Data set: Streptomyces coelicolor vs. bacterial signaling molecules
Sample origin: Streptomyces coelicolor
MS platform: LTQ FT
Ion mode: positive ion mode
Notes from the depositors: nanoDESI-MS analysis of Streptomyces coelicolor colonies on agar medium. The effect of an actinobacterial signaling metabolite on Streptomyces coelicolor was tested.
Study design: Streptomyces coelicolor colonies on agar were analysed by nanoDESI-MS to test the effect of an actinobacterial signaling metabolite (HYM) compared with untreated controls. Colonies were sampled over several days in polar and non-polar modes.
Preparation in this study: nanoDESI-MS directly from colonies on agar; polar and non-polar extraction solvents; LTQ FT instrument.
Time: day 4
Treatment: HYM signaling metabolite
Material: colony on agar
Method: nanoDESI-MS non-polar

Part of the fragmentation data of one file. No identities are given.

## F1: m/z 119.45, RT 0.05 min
> 101.9173(100)
> 72.9324(27)
> 101.0156(7)
> 86.9787(5)

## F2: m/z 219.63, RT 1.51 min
> 176.0045(100)
> 119.0534(60)
> 117.9709(59)
> 132.9176(45)
> 202.1365(21)
> 201.2288(18)
> 101.9964(12)
> 161.0680(7)
> 173.0608(7)
> 203.0909(6)
> 158.8799(5)
> 163.2045(4)
> 145.8404(3)

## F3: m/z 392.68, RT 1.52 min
> 377.2309(100)
> 295.1657(45)
> 252.0666(41)
> 175.0264(27)
> 378.2548(26)
> 238.0932(22)
> 253.1402(19)
> 230.1805(18)
> 239.0639(18)
> 360.2608(17)
> 375.2734(14)
> 161.0310(12)
> 281.0990(10)
> 306.2071(10)
> 320.1858(10)
> 296.1806(9)
> 334.1418(8)
> 292.1199(8)
> 294.2009(7)
> 280.1899(7)
> 376.3412(6)
> 361.2534(6)
> 278.1728(6)
> 335.2354(6)
> 348.1987(6)
> 266.0911(5)
> 226.0251(5)
> 245.9115(5)

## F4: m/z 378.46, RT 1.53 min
> 295.1667(100)
> 320.2723(53)
> 306.0878(48)
> 292.0850(35)
> 334.1433(34)
> 278.1065(33)
> 217.0680(29)
> 230.1479(24)
> 281.0528(24)
> 296.1879(23)
> 321.1479(22)
> 348.2003(18)
> 349.3045(18)
> 293.1454(18)
> 360.2496(16)
> 216.1869(16)
> 294.2031(16)
> 307.2130(15)
> 335.2546(14)
> 264.0439(14)
> 282.1730(14)
> 238.1225(13)
> 279.1202(13)
> 160.9664(11)
> 252.1385(10)
> 308.1284(9)
> 309.2702(9)
> 239.1611(8)

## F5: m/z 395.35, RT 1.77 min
> 379.2682(100)
> 237.9847(33)
> 380.2353(28)
> 252.0677(21)
> 239.0653(19)
> 253.0091(11)
> 160.9745(7)
> 362.2057(7)
> 377.3468(7)
> 232.1379(6)
> 378.3615(5)
> 240.1219(4)
> 174.9025(4)
> 119.9381(4)
> 223.9336(3)
> 308.1754(3)
> 381.3227(3)

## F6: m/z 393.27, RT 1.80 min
> 379.2740(100)
> 377.2122(51)
> 238.0453(36)
> 252.0476(34)
> 239.0592(26)
> 295.1660(21)
> 378.2412(17)
> 175.0149(16)
> 253.0958(14)
> 160.9232(11)
> 362.2483(9)
> 230.1257(8)
> 375.3324(7)
> 225.9774(7)
> 360.2258(6)
> 308.2949(5)
> 294.0627(5)
> 296.0997(5)
> 336.2411(5)
> 306.1002(5)
> 222.0090(5)
> 320.2331(4)
> 281.1306(4)
> 240.1268(4)
> 120.0397(4)
> 278.2325(4)
> 361.2755(3)
> 335.1682(3)

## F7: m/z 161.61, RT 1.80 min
> 143.0003(100)
> 84.0107(97)
> 102.9295(70)
> 144.0839(70)
> 132.8860(58)
> 114.9699(46)
> 89.9988(33)
> 130.0620(29)
> 101.9623(26)
> 117.9968(8)
> 116.0499(6)
> 129.0399(4)
> 151.9611(4)
> 120.0452(3)
> 97.9545(3)
> 153.0494(3)

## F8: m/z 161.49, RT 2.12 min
> 83.9179(100)
> 143.0005(70)
> 143.9033(61)
> 59.9757(54)
> 132.9299(53)
> 103.0056(44)
> 114.9256(37)
> 130.0836(29)
> 89.9827(28)
> 101.9674(15)
> 118.0324(12)
> 135.1025(7)
> 119.0921(6)
> 152.0527(5)
> 129.0407(5)
> 97.9548(4)
> 133.8586(4)
> 101.0416(4)

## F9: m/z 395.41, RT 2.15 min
> 379.2715(100)
> 238.0520(32)
> 380.2655(28)
> 239.0044(24)
> 252.0833(21)
> 362.2513(12)
> 253.0736(12)
> 377.2275(9)
> 160.9678(7)
> 232.1790(6)
> 378.3185(6)
> 240.0579(5)
> 120.0170(4)
> 133.9361(4)
> 175.1317(4)
> 336.2881(4)
> 381.3175(4)
> 254.1647(3)
> 308.2727(3)
> 363.2224(3)
> 222.0087(3)

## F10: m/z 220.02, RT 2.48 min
> 175.9713(100)
> 119.0063(35)
> 132.9132(26)
> 118.0321(25)
> 101.9730(15)
> 160.8520(10)
> 201.0969(8)
> 202.0363(8)
> 203.1438(6)
> 177.1534(3)

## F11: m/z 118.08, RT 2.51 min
> 71.8786(100)
> 100.0627(23)
> 60.0088(12)
> 101.0575(9)
> 101.9100(6)

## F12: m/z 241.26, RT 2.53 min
> 223.0458(100)
> 222.0441(56)
> 197.1121(20)

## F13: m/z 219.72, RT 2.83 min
> 175.9319(100)
> 116.9314(50)
> 132.9801(23)
> 160.9481(21)
> 119.1274(16)
> 117.9935(13)
> 177.0586(5)
> 202.1349(5)
> 146.0111(4)

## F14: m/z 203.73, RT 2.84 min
> 73.8830(100)
> 185.0166(96)
> 143.0031(40)
> 186.0682(34)
> 139.9128(25)
> 112.9692(18)
> 99.9454(12)
> 126.0565(9)
> 194.1223(9)
> 129.9675(8)
> 158.2014(7)
> 124.9643(6)
> 114.0429(6)
> 143.9528(5)
> 191.9531(3)

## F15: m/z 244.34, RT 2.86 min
> 225.0341(100)
> 226.0275(53)
> 167.8585(40)
> 227.1038(36)
> 181.1091(17)
> 217.0706(17)
> 200.1314(17)
> 120.0078(13)
> 147.0588(11)
> 118.0410(9)
> 228.0511(7)
> 155.9415(5)
> 185.0761(5)
> 129.0300(4)

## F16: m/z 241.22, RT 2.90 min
> 223.0931(100)
> 222.1340(60)
> 129.0934(18)
> 198.0909(4)

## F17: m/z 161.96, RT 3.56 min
> 102.9598(100)
> 83.9792(42)
> 144.0083(39)
> 101.9801(33)
> 142.9891(28)
> 133.0701(19)
> 115.0016(16)
> 89.9909(7)
> 84.8673(7)

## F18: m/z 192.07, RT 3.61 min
> 177.0125(100)
> 132.9334(59)
> 163.0588(39)

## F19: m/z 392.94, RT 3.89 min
> 377.2067(100)
> 379.2689(91)
> 252.0021(64)
> 238.0373(53)
> 295.1350(45)
> 378.2596(32)
> 239.0906(31)
> 253.0578(31)
> 175.0297(30)
> 160.9449(18)
> 360.2803(17)
> 230.1775(16)
> 362.2567(13)
> 375.1692(12)
> 245.8572(10)
> 306.1197(10)
> 281.0551(10)
> 296.0779(9)
> 294.1176(9)
> 361.3021(9)
> 376.1993(8)
> 280.0703(8)
> 334.1790(8)
> 320.1789(8)
> 309.1899(8)
> 293.1143(7)
> 266.1290(7)
> 240.0759(7)

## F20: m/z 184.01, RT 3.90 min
> 164.9379(100)
> 165.9986(78)
> 138.0355(34)
> 137.0666(12)
> 155.0301(11)
> 104.1015(11)
> 153.1548(7)
> 111.9553(6)
> 151.9894(6)
> 88.8972(5)
> 167.0936(5)
> 135.9094(5)
> 72.0527(4)
> 121.9888(4)
> 172.1303(4)
> 142.1286(4)
> 96.9073(3)
> 140.1380(3)

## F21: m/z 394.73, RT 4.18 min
> 379.2441(100)
> 238.0572(31)
> 378.2359(27)
> 239.0589(27)
> 380.2325(27)
> 252.1067(24)
> 253.1305(20)
> 377.2803(11)
> 174.9861(9)
> 160.9674(9)
> 296.1480(9)
> 362.2830(7)
> 240.1077(7)
> 254.0874(6)
> 376.3122(5)
> 119.9403(5)
> 232.1691(5)
> 295.1452(5)
> 361.2821(5)
> 175.9949(4)
> 308.1531(4)
> 363.2654(4)
> 162.0007(4)
> 222.0490(3)
> 336.1626(3)

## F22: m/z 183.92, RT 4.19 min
> 165.9386(100)
> 165.0547(84)
> 138.0308(44)
> 89.0257(15)
> 137.0687(13)
> 155.0853(12)
> 151.8511(11)
> 108.9521(10)
> 167.1088(10)
> 96.9271(8)
> 125.0488(7)
> 155.9330(5)
> 59.9274(4)
> 139.1694(4)

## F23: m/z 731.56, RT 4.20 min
> 612.4025(100)
> 319.1426(73)
> 412.2736(66)
> 530.3837(52)
> 320.2967(48)
> 411.2523(44)
> 401.1786(39)
> 613.4518(36)
> 402.2011(32)
> 520.4481(25)
> 687.3859(24)
> 529.5029(23)
> 531.5067(22)
> 611.3843(19)
> 395.3416(16)
> 519.4775(15)
> 413.3680(14)
> 712.5238(13)
> 713.5262(12)
> 688.4190(9)
> 521.4560(6)
> 321.3005(6)
> 388.2187(6)
> 614.4879(4)
> 284.1405(3)
> 589.6335(3)

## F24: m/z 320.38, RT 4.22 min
> 200.9790(100)
> 201.9733(32)
> 119.1029(15)
> 102.0908(7)
> 219.1328(4)

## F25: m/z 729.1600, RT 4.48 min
> 319.2174(100)
> 411.2240(78)
> 401.2316(65)
> 611.3674(60)
> 529.5002(49)
> 609.4553(27)
> 519.4421(26)
> 527.4299(23)
> 685.3607(19)
> 409.2883(18)
> 610.4158(10)
> 684.3661(8)
> 711.5573(7)
> 410.2541(6)
> 320.3287(4)
> 329.2649(4)
> 528.3683(4)
> 402.3949(3)
> 385.3695(3)

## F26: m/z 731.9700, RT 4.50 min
> 612.4136(100)
> 319.2377(80)
> 530.4348(63)
> 412.2226(57)
> 401.2627(40)
> 320.2090(36)
> 411.2232(36)
> 402.2691(35)
> 613.3758(33)
> 531.5389(27)
> 687.2740(24)
> 519.2912(22)
> 520.3926(20)
> 413.3135(18)
> 529.4749(17)
> 611.4100(16)
> 713.5471(13)
> 395.2701(10)
> 688.4292(9)
> 403.2330(8)
> 712.5385(7)
> 521.3157(6)
> 321.2882(5)
> 595.5459(5)
> 284.2527(4)

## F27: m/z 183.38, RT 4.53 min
> 164.9363(100)
> 166.0267(19)
> 136.0205(14)
> 137.9821(8)
> 155.1874(7)
> 164.0821(5)
> 136.9917(5)
> 108.9967(5)
> 151.9952(4)
> 122.9700(4)

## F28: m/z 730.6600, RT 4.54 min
> 611.3372(100)
> 319.2356(99)
> 411.2177(85)
> 529.3737(69)
> 401.2680(57)
> 519.2911(43)
> 612.3461(29)
> 412.3153(19)
> 530.4607(17)
> 320.3196(14)
> 402.3070(12)
> 520.4392(12)
> 687.4562(8)
> 686.3890(8)
> 711.4859(7)
> 712.5473(6)
> 283.2065(3)

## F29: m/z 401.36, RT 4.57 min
> 201.0736(100)
> 166.1643(15)
> 201.9858(12)
> 219.2209(5)
> 302.2294(5)
> 300.9221(4)

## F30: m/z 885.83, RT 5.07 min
> 738.9779(100)
> 318.9636(44)
> 516.9678(18)
> 606.6865(6)
> 867.3987(6)

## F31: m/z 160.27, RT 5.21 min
> 114.8818(100)
> 112.9254(45)
> 113.8784(35)
> 74.9970(11)
> 131.9839(8)
> 74.0416(7)
> 98.8830(7)
> 99.8524(6)
> 116.9153(5)
> 100.9882(4)
> 132.9438(4)
> 115.9746(4)

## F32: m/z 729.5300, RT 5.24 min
> 319.1837(100)
> 411.2724(87)
> 611.3312(87)
> 685.2372(73)
> 401.3336(64)
> 529.4514(52)
> 519.4438(52)
> 686.2838(25)
> 711.3729(21)
> 610.4571(17)
> 410.3699(15)
> 320.3514(10)
> 528.4064(7)
> 612.4261(6)
> 393.3732(6)
> 283.1414(6)
> 530.5054(5)
> 402.2703(4)
> 710.3453(4)
> 587.2728(3)
> 265.2932(3)

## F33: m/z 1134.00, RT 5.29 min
> 1100.4562(100)
> 1101.0635(57)
> 1101.6367(35)
> 1102.2474(16)
> 1103.1298(4)

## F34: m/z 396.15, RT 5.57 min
> 380.2466(100)
> 239.0972(26)
> 253.1461(17)
> 381.2748(13)
> 238.0653(13)
> 240.1080(12)
> 378.3094(10)
> 252.1163(9)
> 363.3062(9)
> 379.3029(8)
> 254.0677(7)
> 160.9980(4)
> 233.2113(3)
> 162.0575(3)

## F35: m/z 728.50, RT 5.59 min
> 685.3854(100)
> 684.3731(63)
> 609.4133(63)
> 409.2928(49)
> 319.2711(44)
> 527.4540(33)
> 401.3215(23)
> 519.3780(16)
> 610.3469(15)
> 709.4205(13)
> 710.4905(12)
> 529.3458(11)
> 683.5748(10)
> 528.3660(7)
> 410.3666(6)
> 385.1734(6)
> 587.3687(5)
> 644.6800(4)
> 513.4082(3)
> 303.2327(3)
> 581.1418(3)
> 626.2219(3)

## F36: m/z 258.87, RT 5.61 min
> 139.9513(100)
> 140.9377(99)
> 241.0372(25)
> 240.0914(13)
> 142.0003(9)
> 214.0636(8)
> 181.0451(5)
> 242.0225(4)
> 222.0868(3)

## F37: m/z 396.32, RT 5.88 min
> 380.2677(100)
> 239.0728(24)
> 253.0771(17)
> 238.0533(14)
> 381.2738(14)
> 240.0630(12)
> 378.2928(11)
> 363.2800(9)
> 379.2944(9)
> 254.1366(9)
> 252.0806(7)
> 160.9250(5)
> 161.9654(4)
> 174.9463(3)
> 233.1110(3)

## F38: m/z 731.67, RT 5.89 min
> 687.2324(100)
> 613.3762(78)
> 319.3040(77)
> 612.3388(59)
> 401.2949(50)
> 520.4594(45)
> 320.2812(42)
> 530.3395(39)
> 412.3219(34)
> 413.3334(34)
> 713.4474(32)
> 411.4203(29)
> 519.4186(27)
> 395.2950(27)
> 688.3937(27)
> 245.9225(25)
> 531.4246(23)
> 712.5415(19)
> 595.2227(19)
> 402.3389(18)
> 614.5350(18)
> 611.4054(17)
> 711.9714(17)
> 714.5138(14)
> 389.1873(14)
> 529.4696(11)
> 521.4736(10)
> 547.2470(9)

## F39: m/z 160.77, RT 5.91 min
> 113.9978(100)
> 142.8813(78)
> 131.9524(66)
> 142.0286(42)
> 133.0009(38)
> 114.9621(30)
> 83.9912(22)
> 89.9613(22)
> 59.9304(20)
> 117.9074(17)
> 115.8939(17)
> 144.0736(16)
> 127.9266(13)
> 100.0387(10)
> 116.9090(6)
> 130.0426(5)
> 104.1279(4)

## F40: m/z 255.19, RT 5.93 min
> 195.0295(100)
> 237.0615(79)
> 194.0681(78)
> 238.0037(11)
> 196.0148(11)
> 212.0420(5)
> 220.0596(5)

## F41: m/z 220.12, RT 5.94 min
> 176.9960(100)
> 151.0591(17)
> 149.0784(17)
> 177.9836(13)

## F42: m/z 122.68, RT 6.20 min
> 80.9709(100)
> 104.9316(38)
> 82.0425(36)
> 94.9878(31)
> 114.0836(30)
> 102.0000(7)

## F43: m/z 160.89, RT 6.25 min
> 143.0414(100)
> 114.0634(96)
> 100.8995(79)
> 131.9468(74)
> 132.8784(71)
> 89.9533(48)
> 144.0171(45)
> 115.9872(34)
> 142.0426(33)
> 114.9455(25)
> 117.9611(24)
> 83.9003(22)
> 60.0046(20)
> 128.0223(16)
> 99.9416(14)
> 129.9959(13)
> 113.0003(9)
> 111.9100(6)
> 118.9477(4)
> 69.9529(4)
> 101.9581(3)
> 98.0438(3)

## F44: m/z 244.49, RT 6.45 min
> 227.0475(100)
> 226.0693(68)
> 181.0883(35)
> 147.1613(26)
> 217.1681(23)
> 225.1468(19)
> 228.1516(12)
> 119.9635(10)
> 200.2006(9)
> 185.0794(8)
> 118.0512(8)
> 156.0149(7)
> 209.1835(6)
> 129.0768(6)
> 169.9288(5)
> 184.0957(4)
> 112.0098(3)

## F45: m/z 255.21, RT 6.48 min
> 194.9912(100)
> 237.1114(90)
> 194.1181(76)
> 196.0199(16)
> 236.1927(10)
> 212.0550(7)
> 238.1687(6)

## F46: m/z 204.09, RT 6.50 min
> 73.8782(100)
> 185.0663(92)
> 143.0305(49)
> 186.0763(40)
> 100.0528(25)
> 125.0955(16)
> 112.9270(13)
> 126.0776(11)
> 139.9567(7)
> 74.9441(6)
> 158.1034(6)
> 186.9578(5)
> 113.9538(5)
> 144.0006(4)
> 128.9314(3)

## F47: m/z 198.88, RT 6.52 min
> 154.0141(100)
> 179.9815(87)
> 180.9062(23)
> 162.8383(21)
> 155.0338(11)
> 137.9042(4)

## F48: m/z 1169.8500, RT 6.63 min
> 1051.3878(100)
> 1050.3907(47)
> 1052.4146(40)
> 1132.4655(23)
> 1025.5155(22)
> 1053.5824(12)
> 1152.2461(11)
> 1151.2980(11)
> 1024.3118(9)
> 1133.5592(9)
> 1026.5908(8)
> 1078.4360(5)
> 1112.2405(4)
> 1134.4108(4)

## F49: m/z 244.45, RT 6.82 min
> 226.9868(100)
> 226.0619(80)
> 146.9444(35)
> 217.1139(18)
> 225.0697(17)
> 181.0628(13)
> 228.1741(11)
> 119.9868(11)
> 200.0843(9)
> 185.0347(9)
> 129.0859(7)
> 167.9935(7)
> 118.0795(6)
> 111.9627(6)
> 155.9960(5)
> 209.0780(4)
> 198.1278(3)

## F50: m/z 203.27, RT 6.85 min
> 184.9802(100)
> 186.0766(28)
> 99.9262(20)
> 126.0229(17)
> 117.9465(15)
> 113.0408(12)
> 157.9361(10)
> 160.1161(9)
> 125.0244(9)
> 143.9396(8)
> 69.9528(5)
> 161.1788(5)
> 184.0057(3)

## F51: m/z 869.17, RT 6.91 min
> 338.4079(100)
> 475.1849(23)
> 679.1448(19)
> 424.3979(13)
> 723.1686(10)
> 525.9517(9)
> 641.1357(6)
> 392.3755(5)
> 851.5905(4)
> 633.2303(4)
> 850.4981(3)
> 426.1365(3)
